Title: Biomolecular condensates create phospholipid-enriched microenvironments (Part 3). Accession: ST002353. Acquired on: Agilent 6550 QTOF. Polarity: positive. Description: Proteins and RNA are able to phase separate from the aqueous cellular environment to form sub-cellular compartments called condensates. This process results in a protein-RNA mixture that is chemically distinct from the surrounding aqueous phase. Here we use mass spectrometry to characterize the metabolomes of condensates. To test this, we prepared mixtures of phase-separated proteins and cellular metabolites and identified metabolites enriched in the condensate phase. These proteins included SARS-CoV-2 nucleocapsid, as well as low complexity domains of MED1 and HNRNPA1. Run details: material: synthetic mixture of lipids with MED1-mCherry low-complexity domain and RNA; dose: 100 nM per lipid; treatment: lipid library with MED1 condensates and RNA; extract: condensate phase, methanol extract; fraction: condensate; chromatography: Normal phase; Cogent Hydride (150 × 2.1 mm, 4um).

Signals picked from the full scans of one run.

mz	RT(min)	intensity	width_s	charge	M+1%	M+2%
347.183	25.98	3.4e4	32	-	-	-
303.201	25.98	2.2e4	32	-	-	-
207.175	25.98	1.9e4	38	-	-	-
219.105	25.98	1.9e4	28	-	-	-
247.227	25.98	1.6e4	32	-	-	-
233.191	25.98	1.5e4	32	-	-	-
265.215	25.98	1.4e4	28	-	-	-
179.107	25.98	1.4e4	32	-	-	-
232.156	25.98	1.0e4	32	-	-	-
449.290	25.98	9.5e3	35	-	-	-
280.197	25.98	9.1e3	25	-	-	-
97.066	25.98	8.5e3	21	-	-	-
101.060	25.98	7.9e3	7	-	-	-
300.167	25.98	7.9e3	16	-	-	-
643.167	26.00	8.3e3	23	-	-	-
209.154	26.01	5.1e4	32	-	-	-
267.160	26.01	4.4e4	32	-	-	-
224.130	26.01	3.6e4	32	-	-	-
227.161	26.01	3.0e4	32	-	-	-
291.267	26.01	2.5e4	32	-	-	-
310.126	26.01	1.8e4	32	-	-	-
175.112	26.01	1.7e4	32	-	-	-
109.102	26.01	1.7e4	32	-	-	-
187.073	26.01	1.4e4	32	-	-	-
254.148	26.01	1.3e4	32	-	-	-
267.232	26.01	1.2e4	32	-	-	-
236.098	26.01	1.2e4	36	-	-	-
133.051	26.01	1.2e4	36	-	-	-
638.100	26.01	8.5e3	12	-	-	-
263.237	26.03	4.9e4	32	-	-	-
204.115	26.03	3.6e4	32	-	-	-
219.174	26.03	3.3e4	32	-	-	-
420.333	26.03	2.3e4	29	-	-	-
341.199	26.03	2.3e4	32	-	-	-
314.097	26.03	1.6e4	32	-	-	-
193.123	26.03	1.6e4	32	-	-	-
239.199	26.03	1.5e4	32	-	-	-
227.130	26.03	1.5e4	32	-	-	-
240.168	26.03	1.4e4	32	-	-	-
217.122	26.03	1.3e4	32	-	-	-
